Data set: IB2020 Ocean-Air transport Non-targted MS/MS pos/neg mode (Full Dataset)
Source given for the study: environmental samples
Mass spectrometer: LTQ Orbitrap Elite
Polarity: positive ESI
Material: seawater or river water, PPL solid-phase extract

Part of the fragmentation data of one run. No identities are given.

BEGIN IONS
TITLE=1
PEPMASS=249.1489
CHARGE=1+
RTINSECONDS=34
130.0859 4
147.0798 4
161.0957 5
175.1109 7
175.1480 4
180.8937 100
189.0542 4
189.0896 8
189.1264 5
189.1629 5
203.1059 5
203.1430 6
217.1219 9
221.1022 6
231.1005 11
231.1371 11
231.1727 8
238.8988 4
END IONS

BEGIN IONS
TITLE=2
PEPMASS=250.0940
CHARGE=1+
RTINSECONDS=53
148.0612 2
174.0777 2
232.0822 100
END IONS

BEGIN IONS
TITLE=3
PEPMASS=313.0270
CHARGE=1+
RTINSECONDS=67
163.0276 2
181.0380 1
189.0430 1
207.0537 8
225.0632 1
231.0536 4
233.0693 58
249.0645 1
251.0799 43
274.0959 1
295.1317 1
313.0260 100
END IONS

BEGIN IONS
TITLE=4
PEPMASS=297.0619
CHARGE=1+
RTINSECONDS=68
122.0708 93
152.0695 4
153.1382 4
170.0914 4
181.0969 4
191.0753 4
217.0913 100
225.1228 4
233.0860 4
235.1023 12
237.0879 4
247.2412 7
251.0993 8
251.1403 6
265.2524 4
269.1064 18
279.0959 13
279.1350 13
END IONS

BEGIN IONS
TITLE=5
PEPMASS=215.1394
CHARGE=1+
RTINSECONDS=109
72.0804 7
84.0440 3
86.0960 61
116.0703 11
117.0692 2
130.0494 4
139.0723 20
151.0726 5
169.0967 5
169.1329 11
173.0958 2
173.1320 1
187.0744 2
187.1104 4
197.0953 2
197.1312 2
198.1120 100
215.1405 76
END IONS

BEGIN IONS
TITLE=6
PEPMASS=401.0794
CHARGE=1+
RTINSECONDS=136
233.0691 2
251.0797 1
277.0953 6
321.1213 90
322.1246 10
401.0779 100
END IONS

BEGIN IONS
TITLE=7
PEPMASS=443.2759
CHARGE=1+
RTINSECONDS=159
144.0802 100
161.1065 34
283.1615 6
END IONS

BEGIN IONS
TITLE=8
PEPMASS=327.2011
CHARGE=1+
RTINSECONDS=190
101.0582 5
115.0739 4
133.0846 3
141.0648 2
171.0751 4
182.0488 58
183.1118 3
191.8803 2
208.0279 100
221.0166 2
235.2430 2
243.1449 9
267.1349 4
267.1706 3
283.1654 2
309.0879 2
309.1227 3
309.1873 3
END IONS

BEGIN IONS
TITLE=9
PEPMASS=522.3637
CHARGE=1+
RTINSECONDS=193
135.1163 17
136.1196 3
152.1428 100
153.1461 16
END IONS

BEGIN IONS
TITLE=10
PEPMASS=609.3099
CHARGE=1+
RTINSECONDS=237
609.3076 100
END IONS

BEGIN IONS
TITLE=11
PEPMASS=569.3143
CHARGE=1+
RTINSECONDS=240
569.3121 100
END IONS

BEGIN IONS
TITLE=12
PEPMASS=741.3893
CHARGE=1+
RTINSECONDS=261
741.3849 100
741.5013 3
741.5497 3
END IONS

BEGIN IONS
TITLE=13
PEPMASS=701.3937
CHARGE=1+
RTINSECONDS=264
701.3905 100
END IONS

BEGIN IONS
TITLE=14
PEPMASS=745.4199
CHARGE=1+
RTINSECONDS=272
745.4161 100
END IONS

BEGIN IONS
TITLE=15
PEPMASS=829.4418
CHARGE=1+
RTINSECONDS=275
829.4371 100
END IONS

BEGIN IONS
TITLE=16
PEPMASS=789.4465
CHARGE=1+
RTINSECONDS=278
789.4425 100
789.5663 4
789.6238 3
END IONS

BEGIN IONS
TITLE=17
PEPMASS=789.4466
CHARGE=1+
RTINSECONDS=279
789.4423 100
END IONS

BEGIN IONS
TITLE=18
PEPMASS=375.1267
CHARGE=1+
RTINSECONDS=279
375.1263 100
375.1623 40
END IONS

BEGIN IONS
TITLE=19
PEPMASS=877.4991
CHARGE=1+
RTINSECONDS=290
877.4938 100
877.7064 3
END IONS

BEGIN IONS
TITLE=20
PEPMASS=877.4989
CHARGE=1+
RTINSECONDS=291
877.4947 100
END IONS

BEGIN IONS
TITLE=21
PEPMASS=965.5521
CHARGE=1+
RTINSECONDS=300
965.5463 100
965.7130 3
965.7922 3
END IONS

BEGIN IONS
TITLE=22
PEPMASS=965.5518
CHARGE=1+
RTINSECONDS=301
965.5458 100
965.7136 4
965.7922 3
END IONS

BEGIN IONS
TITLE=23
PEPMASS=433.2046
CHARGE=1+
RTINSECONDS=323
375.1957 1
433.2005 100
END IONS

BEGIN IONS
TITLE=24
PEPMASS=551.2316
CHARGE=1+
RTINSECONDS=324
550.2862 1
551.2287 100
551.3005 12
END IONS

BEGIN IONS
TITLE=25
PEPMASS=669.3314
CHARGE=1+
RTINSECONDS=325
669.3278 100
END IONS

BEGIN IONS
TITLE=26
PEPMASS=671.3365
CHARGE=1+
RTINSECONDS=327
181.1054 1
395.0723 1
671.3290 100
END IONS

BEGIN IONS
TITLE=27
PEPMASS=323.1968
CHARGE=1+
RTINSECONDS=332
287.9984 100
291.1693 66
308.0646 49
END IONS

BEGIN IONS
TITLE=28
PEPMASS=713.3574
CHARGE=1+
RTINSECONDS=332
713.3527 100
END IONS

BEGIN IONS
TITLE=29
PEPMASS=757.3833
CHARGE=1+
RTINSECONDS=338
757.3781 100
END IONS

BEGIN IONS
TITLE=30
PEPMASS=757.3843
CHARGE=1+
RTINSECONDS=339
757.3671 100
END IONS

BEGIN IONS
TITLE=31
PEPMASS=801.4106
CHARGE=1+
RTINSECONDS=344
801.4008 100
END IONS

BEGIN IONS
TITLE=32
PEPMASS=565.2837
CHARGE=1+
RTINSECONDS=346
564.1952 8
565.2050 24
565.2788 100
END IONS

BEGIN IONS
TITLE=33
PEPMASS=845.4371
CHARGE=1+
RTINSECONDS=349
845.4247 100
END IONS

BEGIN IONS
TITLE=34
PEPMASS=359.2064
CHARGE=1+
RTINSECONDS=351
99.0436 1
327.2086 2
345.0970 1
359.2010 100
END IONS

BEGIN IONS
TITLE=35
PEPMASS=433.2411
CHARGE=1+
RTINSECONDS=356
432.2265 3
432.2717 4
432.3455 55
433.2305 100
433.2884 65
433.3469 9
END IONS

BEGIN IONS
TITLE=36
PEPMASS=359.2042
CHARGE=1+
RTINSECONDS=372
99.0436 1
359.2014 100
END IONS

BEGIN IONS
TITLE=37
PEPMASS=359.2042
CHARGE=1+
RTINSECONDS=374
359.1674 25
359.2029 100
END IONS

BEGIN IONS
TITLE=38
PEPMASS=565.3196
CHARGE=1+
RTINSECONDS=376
564.3422 24
565.3344 100
END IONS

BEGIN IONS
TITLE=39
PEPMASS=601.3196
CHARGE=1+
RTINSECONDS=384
600.3058 15
601.3179 100
END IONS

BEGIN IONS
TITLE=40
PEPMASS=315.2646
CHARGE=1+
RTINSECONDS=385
152.1374 100
END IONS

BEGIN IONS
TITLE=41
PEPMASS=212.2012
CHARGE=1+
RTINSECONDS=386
155.1427 2
212.2006 100
END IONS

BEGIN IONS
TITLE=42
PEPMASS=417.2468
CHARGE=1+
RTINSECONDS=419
417.2074 48
417.2516 100
END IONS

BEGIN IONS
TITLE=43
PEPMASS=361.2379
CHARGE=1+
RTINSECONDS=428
97.0643 17
109.0643 14
123.0795 6
173.1317 6
229.1592 4
247.1674 6
251.1791 11
259.0041 5
267.1735 10
269.1894 70
279.2104 6
297.2210 41
307.2054 10
315.1962 5
315.2319 13
325.2156 43
343.2261 100
361.2419 80
END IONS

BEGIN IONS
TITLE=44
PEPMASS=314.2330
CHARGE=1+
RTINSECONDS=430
313.0044 4
313.0688 6
313.0971 31
314.0147 100
314.0916 52
314.1275 7
314.1695 5
314.2083 25
314.2466 5
END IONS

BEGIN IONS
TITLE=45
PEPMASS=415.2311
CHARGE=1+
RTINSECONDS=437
415.2296 100
END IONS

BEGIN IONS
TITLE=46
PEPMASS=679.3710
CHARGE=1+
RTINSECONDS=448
357.1823 2
371.1954 40
372.2031 100
496.2744 1
497.2869 10
554.2839 9
END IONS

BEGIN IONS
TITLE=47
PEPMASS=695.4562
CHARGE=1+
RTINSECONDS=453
695.4521 100
695.6012 3
END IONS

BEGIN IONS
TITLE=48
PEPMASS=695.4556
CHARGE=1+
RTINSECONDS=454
695.4526 100
END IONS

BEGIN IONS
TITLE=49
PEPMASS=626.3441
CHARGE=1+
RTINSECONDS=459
260.1269 6
261.1306 5
302.1380 15
303.1412 15
326.1377 8
327.1410 11
358.1638 69
359.1670 100
376.1746 4
377.1773 7
410.2137 10
428.2241 10
452.2236 7
456.2554 5
484.2504 20
500.2998 5
501.3043 12
502.3093 14
END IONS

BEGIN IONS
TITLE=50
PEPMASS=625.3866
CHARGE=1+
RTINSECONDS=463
180.1006 1
194.1173 1
373.2103 9
374.2141 19
375.2171 18
498.2943 8
499.2976 46
500.3004 100
625.3858 30
END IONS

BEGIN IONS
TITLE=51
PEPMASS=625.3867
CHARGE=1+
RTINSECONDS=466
373.2103 8
374.2140 21
375.2171 18
498.2942 9
499.2976 44
500.3003 100
625.3947 23
END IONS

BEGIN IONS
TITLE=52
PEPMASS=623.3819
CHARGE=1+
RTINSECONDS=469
82.9503 2
97.9409 2
136.8905 2
158.0361 2
183.7779 2
186.0590 2
190.8518 3
291.9316 2
302.9453 2
319.1874 2
373.2116 19
374.2151 36
375.2177 17
498.2960 33
499.2980 100
500.3011 100
565.2977 2
575.9734 2
END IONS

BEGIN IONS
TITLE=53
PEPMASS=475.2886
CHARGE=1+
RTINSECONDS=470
474.2761 2
474.3726 3
475.2356 100
475.2859 61
END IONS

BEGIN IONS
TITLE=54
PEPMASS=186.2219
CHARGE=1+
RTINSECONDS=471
186.0428 2
186.2215 100
END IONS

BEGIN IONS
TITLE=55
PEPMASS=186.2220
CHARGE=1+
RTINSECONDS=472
185.0385 1
186.0426 3
186.0898 2
186.2214 100
END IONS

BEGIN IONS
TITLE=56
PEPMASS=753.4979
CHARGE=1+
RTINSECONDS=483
753.4949 100
753.6152 3
753.6632 3
END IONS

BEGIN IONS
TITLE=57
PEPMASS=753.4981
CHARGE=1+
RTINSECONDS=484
753.4957 100
753.6144 3
753.6634 3
END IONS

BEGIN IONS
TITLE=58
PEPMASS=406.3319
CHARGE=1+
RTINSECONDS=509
212.2367 100
END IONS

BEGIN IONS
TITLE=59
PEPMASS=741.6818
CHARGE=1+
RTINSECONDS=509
214.2524 100
215.2559 46
216.2591 10
373.1747 21
428.3122 23
429.3155 33
446.3262 4
447.3288 4
END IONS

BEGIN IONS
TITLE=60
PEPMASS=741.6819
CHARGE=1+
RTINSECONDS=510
214.2525 100
215.2559 47
216.2595 9
373.1751 17
428.3113 5
429.3162 9
447.3269 2
END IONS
